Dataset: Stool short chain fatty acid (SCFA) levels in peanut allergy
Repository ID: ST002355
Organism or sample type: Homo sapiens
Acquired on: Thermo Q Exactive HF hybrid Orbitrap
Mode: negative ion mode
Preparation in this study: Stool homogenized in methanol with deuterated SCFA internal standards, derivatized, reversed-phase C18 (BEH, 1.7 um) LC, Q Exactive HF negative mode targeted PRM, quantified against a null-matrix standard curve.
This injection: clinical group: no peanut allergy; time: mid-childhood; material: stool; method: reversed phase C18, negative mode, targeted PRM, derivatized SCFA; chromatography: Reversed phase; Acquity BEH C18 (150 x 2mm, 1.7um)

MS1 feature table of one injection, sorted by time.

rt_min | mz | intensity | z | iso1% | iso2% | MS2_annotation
8.03 | 315.1396 | 8.0e4 | - | - | - |
8.03 | 309.1402 | 4.3e4 | - | - | - |
8.03 | 317.0038 | 4.2e4 | - | - | - |
8.03 | 319.0391 | 3.1e4 | - | - | - |
8.04 | 339.1006 | 4.0e5 | 1 | 14 | - |
8.04 | 323.9961 | 3.3e5 | 1 | 8 | 21 |
8.04 | 370.0303 | 1.9e5 | - | - | - |
8.04 | 262.0819 | 1.2e5 | - | - | - |
8.04 | 327.0331 | 1.1e5 | - | - | - |
8.04 | 264.0785 | 4.1e4 | - | - | - |
8.05 | 225.1072 | 1.2e8 | 1 | 10 | - |
8.05 | 261.0843 | 1.2e7 | 1 | 10 | 29 |
8.05 | 271.1133 | 1.7e6 | 1 | 13 | - |
8.05 | 288.1034 | 1.6e6 | 1 | 11 | 1 |
8.05 | 226.1047 | 1.2e6 | 1 | 9 | 6 |
8.05 | 451.2228 | 8.4e5 | 1 | 21 | 4 |
8.05 | 487.1995 | 6.5e5 | 1 | 20 | 28 |
8.05 | 180.9726 | 4.4e5 | - | - | - |
8.05 | 293.0952 | 2.9e5 | 1 | 14 | - |
8.05 | 343.0436 | 1.7e5 | - | - | - |
8.05 | 438.0179 | 1.7e5 | - | - | - |
8.05 | 323.0754 | 9.5e4 | - | - | - |
8.05 | 323.0064 | 8.7e4 | - | - | - |
8.05 | 329.0284 | 4.8e4 | - | - | - |
8.05 | 313.1239 | 4.7e4 | - | - | - |
8.05 | 351.9697 | 3.4e4 | - | - | - |
8.05 | 301.0121 | 3.4e4 | - | - | - |
8.06 | 224.1013 | 4.9e5 | - | - | - |
8.06 | 492.2799 | 7.6e4 | - | - | - |
8.06 | 332.0273 | 6.5e4 | - | - | - |
8.06 | 349.9727 | 6.2e4 | - | - | - |
8.06 | 289.1004 | 3.6e4 | - | - | - |
8.06 | 257.0058 | 3.4e4 | - | - | - |
8.06 | 325.0042 | 3.3e4 | - | - | - |
8.06 | 178.8149 | 3.2e4 | - | - | - |
8.07 | 184.9156 | 1.5e5 | - | - | - |
8.07 | 260.0781 | 5.2e4 | - | - | - |
8.07 | 360.0016 | 5.2e4 | - | - | - |
8.07 | 323.0018 | 4.6e4 | - | - | - |
8.07 | 260.0626 | 3.5e4 | - | - | - |
8.07 | 222.0887 | 9.6e5 | 1 | 13 | - |
8.07 | 258.0654 | 9.5e4 | - | - | - |
8.07 | 296.1448 | 6.7e4 | - | - | - |
8.08 | 225.0488 | 3.3e5 | - | - | - |
8.08 | 261.1598 | 3.3e4 | - | - | - |
8.08 | 225.1678 | 3.8e5 | - | - | - |
8.10 | 308.1258 | 5.6e4 | - | - | - |
8.10 | 169.8331 | 7.6e4 | - | - | - |
8.10 | 210.9998 | 6.2e4 | - | - | - |
8.11 | 167.8361 | 9.3e4 | - | - | - |
8.11 | 280.0943 | 3.1e4 | - | - | - |
8.12 | 229.1322 | 2.3e5 | 1 | 14 | - |
8.12 | 205.8395 | 1.3e5 | - | - | - |
8.12 | 257.8196 | 3.6e4 | - | - | - |
8.12 | 255.8226 | 3.1e4 | - | - | - |
8.12 | 207.8367 | 1.4e5 | - | - | - |
8.12 | 209.8336 | 4.0e4 | - | - | - |
8.12 | 197.8077 | 3.1e4 | - | - | - |
8.13 | 180.9231 | 8.9e4 | - | - | - |
8.14 | 264.0630 | 5.8e4 | - | - | - |
8.14 | 254.0608 | 4.4e4 | - | - | - |
8.14 | 276.9921 | 1.1e5 | - | - | - |
8.15 | 164.9469 | 8.4e4 | - | - | - |
8.15 | 349.9727 | 5.4e4 | - | - | - |
8.15 | 351.9697 | 4.0e4 | - | - | - |
8.16 | 159.0068 | 4.1e4 | - | - | - |
8.16 | 325.1848 | 4.1e4 | - | - | - |
8.16 | 317.0038 | 3.2e4 | - | - | - |
8.16 | 287.0328 | 3.1e4 | - | - | - |
8.16 | 489.1965 | 1.6e5 | - | - | - |
8.16 | 488.2031 | 1.0e5 | - | - | - |
8.16 | 245.0019 | 3.5e4 | - | - | - |
8.16 | 271.1132 | 1.7e6 | 1 | 12 | 2 |
8.16 | 370.0303 | 2.1e5 | 1 | 14 | - |
8.16 | 343.0436 | 1.6e5 | 1 | 22 | - |
8.16 | 438.0180 | 1.6e5 | - | - | - |
8.16 | 327.0330 | 1.1e5 | 1 | 14 | - |
8.16 | 262.0818 | 1.1e5 | - | - | - |
8.16 | 323.0064 | 8.3e4 | - | - | - |
8.16 | 325.0042 | 6.1e4 | - | - | - |
8.16 | 323.0016 | 4.6e4 | - | - | - |
8.16 | 485.1836 | 4.1e4 | - | - | - |
8.16 | 224.2131 | 3.8e4 | - | - | - |
8.17 | 225.1071 | 1.0e8 | 1 | 10 | - |
8.17 | 261.0843 | 9.4e6 | 1 | 11 | 32 |
8.17 | 339.1006 | 3.9e5 | 1 | 13 | - |
8.17 | 293.0952 | 2.7e5 | 1 | 13 | - |
8.17 | 315.1396 | 7.1e4 | - | - | - |
8.17 | 360.0017 | 5.5e4 | - | - | - |
8.17 | 313.1240 | 4.9e4 | - | - | - |
8.17 | 260.0779 | 3.8e4 | - | - | - |
8.17 | 152.0458 | 3.8e4 | - | - | - |
8.17 | 182.1010 | 3.5e4 | - | - | - |
8.17 | 264.0785 | 3.5e4 | - | - | - |
8.17 | 288.1034 | 1.7e6 | 1 | 11 | 1 |
8.17 | 226.1047 | 9.6e5 | 1 | 12 | 6 |
8.17 | 451.2227 | 8.2e5 | 1 | 21 | 4 |
8.17 | 487.1995 | 4.9e5 | - | - | - |
8.17 | 323.0753 | 1.2e5 | - | - | - |
8.17 | 323.0846 | 8.5e4 | - | - | - |
8.17 | 309.1401 | 4.9e4 | - | - | - |
8.17 | 490.2001 | 4.1e4 | - | - | - |
8.17 | 378.9191 | 3.5e4 | - | - | - |
8.17 | 307.0028 | 3.5e4 | - | - | - |
8.18 | 308.9985 | 1.4e5 | - | - | - |
8.18 | 448.2039 | 9.9e4 | 1 | 19 | - |
8.18 | 325.9936 | 7.1e4 | - | - | - |
8.18 | 332.0273 | 6.3e4 | - | - | - |
8.18 | 329.0283 | 4.3e4 | - | - | - |
8.18 | 289.1004 | 4.0e4 | - | - | - |
8.18 | 334.0257 | 3.2e4 | - | - | - |
8.18 | 224.1013 | 2.8e5 | - | - | - |
8.18 | 471.0890 | 5.6e4 | - | - | - |
8.19 | 222.0887 | 8.8e6 | 1 | 10 | 1 | C10H12N3O3-
8.19 | 403.1014 | 9.8e5 | 1 | 18 | 3 |
8.19 | 258.0655 | 6.9e5 | 1 | 12 | 39 |
8.19 | 268.0943 | 1.1e5 | - | - | - |
8.19 | 223.0858 | 8.6e4 | - | - | - |
8.19 | 484.1806 | 6.2e4 | - | - | - |
8.19 | 262.9122 | 3.5e4 | - | - | - |
8.20 | 439.0782 | 3.3e4 | - | - | - |
8.21 | 285.0845 | 1.6e5 | - | - | - |
8.21 | 318.9794 | 5.3e4 | - | - | - |
8.21 | 336.0819 | 3.4e4 | - | - | - |
8.21 | 458.1439 | 5.0e4 | 1 | 32 | - |
8.21 | 275.0166 | 4.5e4 | - | - | - |
8.22 | 330.1102 | 4.4e4 | - | - | - |
8.23 | 232.7638 | 3.4e4 | - | - | - |
8.25 | 217.8655 | 4.7e4 | - | - | - |
8.25 | 215.8685 | 7.2e4 | - | - | - |
8.25 | 445.1123 | 5.7e4 | 1 | 21 | - |
8.25 | 322.1606 | 3.0e4 | - | - | - |
8.27 | 205.8396 | 1.3e5 | - | - | - |
8.28 | 207.8367 | 1.3e5 | - | - | - |
8.29 | 325.0948 | 7.6e4 | 1 | 18 | - |
8.29 | 171.8313 | 6.1e4 | - | - | - |
8.31 | 209.8337 | 4.4e4 | - | - | - |
8.31 | 280.0944 | 4.0e4 | 1 | 15 | - |
8.33 | 463.1231 | 2.1e5 | 1 | 18 | 3 |
8.38 | 316.1982 | 1.4e5 | 1 | 15 | - |
8.40 | 338.1002 | 3.6e4 | 1 | 16 | - |
8.41 | 167.8361 | 1.8e5 | - | - | - |
8.41 | 169.8333 | 1.8e5 | - | - | - |
8.42 | 417.1174 | 8.0e4 | 1 | 20 | - |
8.46 | 306.0737 | 6.3e4 | 1 | 15 | - |
8.46 | 336.0764 | 5.1e4 | 1 | 16 | 29 |
8.46 | 363.0954 | 4.0e4 | 1 | 18 | - |
8.47 | 300.0995 | 1.6e5 | 1 | 17 | - |
8.47 | 346.1050 | 1.5e5 | 1 | 19 | - |
8.50 | 255.8225 | 4.3e4 | - | - | - |
8.53 | 171.8313 | 6.2e4 | - | - | - |
8.58 | 463.1231 | 9.1e4 | 1 | 19 | - |
8.61 | 445.1123 | 4.5e4 | 1 | 22 | - |
8.61 | 222.0521 | 4.4e4 | - | - | - |
8.62 | 379.2346 | 3.1e4 | - | - | - |
8.63 | 476.2850 | 5.4e4 | 1 | 25 | - |
8.63 | 456.1285 | 3.6e4 | 1 | 22 | - |
8.64 | 387.1068 | 2.8e5 | 1 | 18 | - |
8.64 | 310.1607 | 1.3e5 | 1 | 15 | - |
8.69 | 347.2446 | 5.9e4 | 1 | 22 | - |
8.80 | 267.8735 | 3.3e4 | - | - | - |
8.80 | 263.8780 | 2.5e5 | 1 | 9 | 71 |
8.80 | 165.9785 | 1.3e5 | 1 | 8 | 9 |
8.80 | 361.7769 | 3.1e4 | - | - | - |
8.81 | 257.8196 | 4.2e4 | - | - | - |
8.82 | 363.7746 | 3.6e4 | - | - | - |
8.83 | 294.9826 | 5.0e4 | - | - | - |
8.83 | 465.2476 | 3.3e4 | 1 | 24 | - |
8.88 | 293.0072 | 1.3e5 | - | - | - |
8.88 | 231.0063 | 6.0e4 | - | - | - |
8.89 | 322.1414 | 8.7e4 | 1 | 17 | - |
8.91 | 228.9907 | 1.0e5 | - | - | - |
8.92 | 401.1223 | 1.8e5 | 1 | 18 | - |
8.93 | 324.1732 | 4.5e4 | - | - | - |
8.95 | 215.1288 | 1.6e5 | 1 | 13 | - |
8.97 | 266.1151 | 2.3e5 | 1 | 15 | - |
9.05 | 347.2446 | 3.8e4 | 1 | 20 | - |
9.08 | 401.1223 | 5.1e4 | 1 | 20 | - |
9.09 | 307.0228 | 4.7e4 | - | - | - |
9.10 | 245.1608 | 5.9e5 | 1 | 12 | - |
9.10 | 281.1377 | 3.7e4 | - | - | - |
9.11 | 171.9802 | 1.9e5 | 1 | 7 | 30 |
9.11 | 247.0013 | 1.3e5 | 1 | 7 | - |
9.11 | 244.1545 | 7.7e4 | - | - | - |
9.13 | 442.1490 | 4.8e4 | 1 | 25 | - |
9.17 | 301.0723 | 1.2e5 | 1 | 20 | - |
9.17 | 183.0043 | 1.5e5 | 1 | 8 | - |
9.18 | 236.1042 | 7.6e5 | 1 | 11 | - |
9.18 | 272.0813 | 4.9e4 | - | - | - |
9.21 | 307.0511 | 5.2e4 | - | - | - |
9.22 | 342.0517 | 3.6e5 | 1 | 14 | 74 |
9.22 | 370.0260 | 5.8e4 | - | - | - |
9.22 | 337.0577 | 3.9e4 | - | - | - |
9.22 | 309.1543 | 3.4e4 | - | - | - |
9.23 | 359.1542 | 3.9e5 | 1 | 15 | - |
9.23 | 390.0839 | 1.7e5 | 1 | 16 | - |
9.23 | 458.0714 | 1.2e5 | 1 | 22 | - |
9.23 | 343.1378 | 7.4e4 | - | - | - |
9.23 | 335.1929 | 7.3e4 | - | - | - |
9.23 | 352.0807 | 5.1e4 | - | - | - |
9.23 | 349.0818 | 4.3e4 | - | - | - |
9.23 | 284.1319 | 4.1e4 | - | - | - |
9.23 | 345.0575 | 4.1e4 | - | - | - |
9.23 | 489.3165 | 3.4e4 | - | - | - |
9.24 | 245.1606 | 1.1e8 | 1 | 11 | 1 |
9.24 | 281.1376 | 1.0e7 | 1 | 12 | 32 |
9.24 | 291.1666 | 2.7e6 | 1 | 14 | 1 |
9.24 | 308.1567 | 2.0e6 | 1 | 13 | - |
9.24 | 246.1584 | 1.2e6 | 1 | 9 | 8 |
9.24 | 491.3293 | 1.1e6 | 1 | 21 | 4 |
9.24 | 313.1486 | 3.2e5 | 1 | 24 | - |
9.24 | 363.0972 | 2.3e5 | 1 | 18 | - |
9.24 | 343.1285 | 1.0e5 | - | - | - |
9.24 | 343.0598 | 7.3e4 | - | - | - |
9.24 | 329.1934 | 4.7e4 | - | - | - |
9.24 | 319.0392 | 3.8e4 | - | - | - |
9.24 | 343.0432 | 3.5e4 | - | - | - |
9.24 | 225.0156 | 3.3e4 | - | - | - |
9.24 | 244.1547 | 1.4e7 | - | - | - |
9.24 | 280.1314 | 1.2e6 | - | - | - |
9.24 | 282.1285 | 4.0e5 | - | - | - |
9.24 | 242.1768 | 3.3e5 | 1 | 15 | - |
9.24 | 490.3231 | 2.6e5 | - | - | - |
9.24 | 347.0862 | 8.8e4 | - | - | - |
9.24 | 282.1348 | 8.7e4 | - | - | - |
9.24 | 346.0470 | 5.5e4 | - | - | - |
9.24 | 362.0910 | 4.9e4 | - | - | - |
9.24 | 289.1541 | 4.7e4 | - | - | - |
9.24 | 380.0550 | 4.6e4 | - | - | - |
9.24 | 292.1636 | 3.4e4 | - | - | - |
9.24 | 372.0231 | 3.4e4 | - | - | - |
9.25 | 290.1603 | 3.5e5 | - | - | - |
9.25 | 358.1478 | 7.2e4 | - | - | - |
9.25 | 312.1423 | 5.8e4 | - | - | - |
9.25 | 354.0789 | 3.8e4 | - | - | - |
9.25 | 221.0042 | 3.8e4 | - | - | - |
9.26 | 243.1486 | 1.9e6 | - | - | - |
9.26 | 242.1423 | 2.7e5 | - | - | - |
9.26 | 279.1251 | 1.6e5 | - | - | - |
9.26 | 341.0455 | 6.2e4 | - | - | - |
9.26 | 389.0776 | 3.6e4 | - | - | - |
9.26 | 307.1505 | 2.7e5 | - | - | - |
9.26 | 306.1442 | 4.5e4 | - | - | - |
9.27 | 241.1359 | 3.4e4 | - | - | - |
9.28 | 385.0910 | 1.1e5 | - | - | - |
9.29 | 209.8337 | 3.9e4 | - | - | - |
9.30 | 232.7641 | 3.2e4 | - | - | - |
9.31 | 236.1043 | 8.1e5 | 1 | 13 | - |
9.31 | 272.0813 | 4.7e4 | - | - | - |
9.31 | 163.8968 | 3.2e4 | - | - | - |
9.33 | 257.8195 | 4.6e4 | - | - | - |
9.33 | 255.8224 | 4.3e4 | - | - | - |
9.33 | 217.8655 | 3.6e4 | - | - | - |
9.34 | 409.0911 | 3.9e4 | 1 | 20 | - |
9.35 | 169.8332 | 1.4e5 | - | - | - |
9.35 | 171.8313 | 5.3e4 | - | - | - |
9.35 | 215.9302 | 3.5e4 | - | - | - |
9.37 | 326.9890 | 7.0e4 | - | - | - |
9.38 | 367.0569 | 3.2e4 | - | - | - |
9.39 | 331.0804 | 2.3e5 | 1 | 14 | - |
9.39 | 167.8361 | 1.5e5 | - | - | - |
9.42 | 207.8366 | 1.1e5 | - | - | - |
9.43 | 205.8396 | 1.1e5 | - | - | - |
9.43 | 490.0976 | 3.1e4 | - | - | - |
9.43 | 427.1015 | 6.8e5 | 1 | 19 | 3 |
9.43 | 493.1488 | 4.8e4 | 1 | 22 | - |
9.43 | 459.1281 | 4.6e4 | 1 | 24 | - |
9.44 | 300.0995 | 1.4e5 | 1 | 14 | - |
9.44 | 463.0786 | 4.0e4 | - | - | - |
9.46 | 182.9212 | 3.2e4 | - | - | - |
9.47 | 239.1902 | 2.3e5 | - | - | - |
9.48 | 365.0246 | 3.1e4 | - | - | - |
9.48 | 297.1288 | 1.0e5 | - | - | - |
9.48 | 358.9955 | 9.8e4 | - | - | - |
9.48 | 346.0428 | 5.6e4 | - | - | - |
9.48 | 331.0199 | 3.4e4 | - | - | - |
9.49 | 337.0910 | 8.6e4 | - | - | - |
9.49 | 337.1004 | 7.2e4 | - | - | - |
9.49 | 340.0092 | 5.6e4 | - | - | - |
9.49 | 278.9913 | 5.5e4 | - | - | - |
9.49 | 363.9886 | 4.7e4 | - | - | - |
9.49 | 323.1557 | 4.5e4 | - | - | - |
9.49 | 343.0441 | 4.5e4 | - | - | - |
9.49 | 374.0171 | 4.2e4 | - | - | - |
9.49 | 253.0110 | 3.1e4 | - | - | - |
9.50 | 239.1229 | 1.2e8 | 1 | 11 | - |
9.50 | 275.1001 | 1.0e7 | 1 | 12 | 32 |
9.50 | 285.1288 | 2.7e6 | 1 | 13 | 1 |
9.50 | 302.1190 | 1.9e6 | 1 | 13 | - |
9.50 | 479.2539 | 1.3e6 | 1 | 23 | 3 |
9.50 | 240.1204 | 1.3e6 | 1 | 9 | 7 |
9.50 | 353.1164 | 4.0e5 | 1 | 19 | - |
9.50 | 307.1108 | 3.1e5 | 1 | 12 | - |
9.50 | 357.0594 | 2.5e5 | 1 | 8 | - |
9.50 | 276.0972 | 1.1e5 | - | - | - |
9.50 | 337.0222 | 1.1e5 | - | - | - |
9.50 | 274.0937 | 5.3e4 | - | - | - |
9.50 | 327.1396 | 4.9e4 | - | - | - |
9.50 | 385.0112 | 4.4e4 | - | - | - |
9.51 | 238.1172 | 5.5e5 | - | - | - |
9.51 | 336.0142 | 3.7e5 | 1 | 8 | 80 |
9.51 | 384.0461 | 2.2e5 | 1 | 13 | - |
9.51 | 452.0336 | 1.5e5 | 1 | 18 | - |
9.51 | 341.0485 | 1.4e5 | - | - | - |
9.51 | 329.1552 | 8.9e4 | - | - | - |
9.51 | 339.0197 | 7.5e4 | - | - | - |
9.51 | 369.0361 | 4.9e4 | - | - | - |
9.52 | 336.9936 | 4.6e4 | - | - | - |
9.53 | 236.1045 | 9.5e5 | 1 | 12 | - |
9.53 | 250.9269 | 1.1e5 | - | - | - |
9.53 | 272.0812 | 7.2e4 | - | - | - |
9.53 | 255.0265 | 6.7e4 | - | - | - |
9.53 | 383.0155 | 3.9e4 | - | - | - |
9.53 | 365.9853 | 3.1e4 | - | - | - |
9.53 | 252.9242 | 4.6e4 | - | - | - |
9.54 | 232.9856 | 3.4e4 | - | - | - |
9.55 | 256.0731 | 6.6e4 | 1 | 16 | - |
9.55 | 232.7640 | 3.4e4 | - | - | - |
9.56 | 312.1369 | 4.6e4 | 1 | 16 | - |
9.57 | 266.1312 | 4.6e4 | - | - | - |
9.63 | 279.0077 | 8.2e4 | 1 | 8 | - |
9.63 | 171.8313 | 5.1e4 | - | - | - |
9.67 | 309.1000 | 4.9e4 | 1 | 19 | - |
9.69 | 265.1484 | 8.1e4 | 1 | 15 | - |
9.72 | 429.1536 | 6.3e4 | 1 | 22 | - |
9.74 | 192.0412 | 4.1e4 | - | - | - |
9.77 | 222.0521 | 7.2e4 | 1 | 13 | - |
9.80 | 171.8313 | 6.3e4 | - | - | - |
9.81 | 171.9802 | 3.9e5 | 1 | 7 | 33 |
9.81 | 246.9814 | 1.1e5 | 1 | 6 | - |
9.86 | 306.0657 | 5.2e4 | 1 | 16 | 37 |
9.86 | 270.0890 | 7.9e5 | 1 | 15 | 1 |
9.86 | 333.0848 | 4.2e4 | - | - | - |
9.95 | 336.1764 | 6.5e4 | 1 | 20 | - |
9.96 | 229.1447 | 4.7e4 | 1 | 17 | - |
9.98 | 340.8243 | 4.6e4 | - | - | - |
9.99 | 190.9483 | 5.2e4 | - | - | - |
10.02 | 344.9796 | 3.2e4 | - | - | - |
10.04 | 414.1177 | 1.3e5 | 1 | 18 | - |
10.05 | 188.9512 | 7.8e4 | - | - | - |
10.06 | 215.9301 | 4.0e4 | - | - | - |
10.07 | 217.9281 | 3.7e4 | - | - | - |
10.07 | 443.0967 | 3.5e4 | - | - | - |
10.08 | 305.1189 | 4.6e4 | 1 | 25 | - |
10.08 | 351.1245 | 4.1e4 | 1 | 23 | - |
10.08 | 164.0459 | 1.9e6 | 1 | 7 | - |
10.08 | 210.0519 | 2.5e5 | - | - | - |
10.08 | 200.0230 | 1.4e5 | 1 | 7 | 32 |
10.09 | 264.9921 | 3.6e5 | - | - | - |
10.11 | 264.0566 | 3.4e4 | - | - | - |
10.11 | 325.0134 | 1.1e5 | - | - | - |
10.11 | 379.0805 | 5.0e4 | 1 | 19 | - |
10.13 | 238.9950 | 7.3e4 | - | - | - |
10.13 | 171.8313 | 5.3e4 | - | - | - |
10.16 | 310.9978 | 1.8e5 | - | - | - |
10.20 | 206.0570 | 7.9e4 | - | - | - |
10.23 | 338.1921 | 3.1e4 | - | - | - |
10.25 | 216.9658 | 1.9e6 | 1 | 7 | 32 |
10.25 | 376.9860 | 3.5e4 | - | - | - |
10.26 | 171.8313 | 4.7e4 | - | - | - |
10.27 | 305.0825 | 7.0e4 | 1 | 21 | - |
10.28 | 296.9983 | 1.5e5 | - | - | - |
10.31 | 166.0504 | 3.3e4 | - | - | - |
10.33 | 262.9136 | 7.8e4 | - | - | - |
10.36 | 486.2369 | 3.9e4 | 1 | 25 | - |
10.36 | 217.1445 | 3.5e4 | - | - | - |
10.39 | 355.0044 | 3.1e4 | - | - | - |
10.45 | 447.1280 | 5.3e4 | 1 | 20 | - |
10.51 | 171.8313 | 6.1e4 | - | - | - |
10.52 | 281.0029 | 3.2e4 | - | - | - |
10.53 | 278.9876 | 3.4e4 | - | - | - |
10.55 | 457.1852 | 3.2e4 | - | - | - |
10.59 | 290.1979 | 3.7e4 | - | - | - |
10.60 | 227.1290 | 5.4e4 | 1 | 12 | - |
10.63 | 329.2340 | 3.2e4 | 1 | 25 | - |
10.64 | 262.1202 | 3.8e5 | 1 | 14 | - |
10.64 | 320.0813 | 4.5e4 | - | - | - |
10.64 | 347.1003 | 3.3e4 | - | - | - |
10.64 | 284.1046 | 5.9e5 | 1 | 15 | - |
10.64 | 166.0504 | 8.3e4 | - | - | - |
10.66 | 261.1892 | 3.7e4 | - | - | - |
10.67 | 251.0928 | 1.5e5 | - | - | - |
10.68 | 207.1026 | 5.8e4 | 1 | 18 | - |
10.68 | 171.8313 | 5.3e4 | - | - | - |
10.70 | 208.0726 | 1.1e5 | 1 | 12 | - |
10.74 | 250.1201 | 1.1e5 | 1 | 12 | - |
10.74 | 171.8313 | 5.1e4 | - | - | - |
10.75 | 436.1020 | 8.6e4 | 1 | 18 | - |
10.76 | 445.1123 | 5.9e4 | 1 | 20 | - |
10.77 | 216.9658 | 1.7e5 | 1 | 6 | 31 |
10.77 | 199.0762 | 7.8e4 | 1 | 14 | - |
10.79 | 240.9907 | 9.8e4 | 1 | 9 | - |
10.79 | 243.0064 | 3.2e4 | - | - | - |
10.80 | 305.0075 | 3.7e4 | - | - | - |
10.83 | 236.0679 | 3.0e5 | 1 | 10 | - |
10.83 | 171.8313 | 5.8e4 | - | - | - |
10.85 | 193.0868 | 2.4e5 | 1 | 14 | - |
10.85 | 356.2298 | 5.5e4 | 1 | 18 | - |
10.85 | 278.1343 | 4.2e4 | - | - | - |
10.86 | 324.1399 | 4.5e4 | 1 | 20 | - |
10.90 | 243.1604 | 1.1e5 | 1 | 16 | - |
10.94 | 206.0570 | 1.4e5 | 1 | 10 | - |
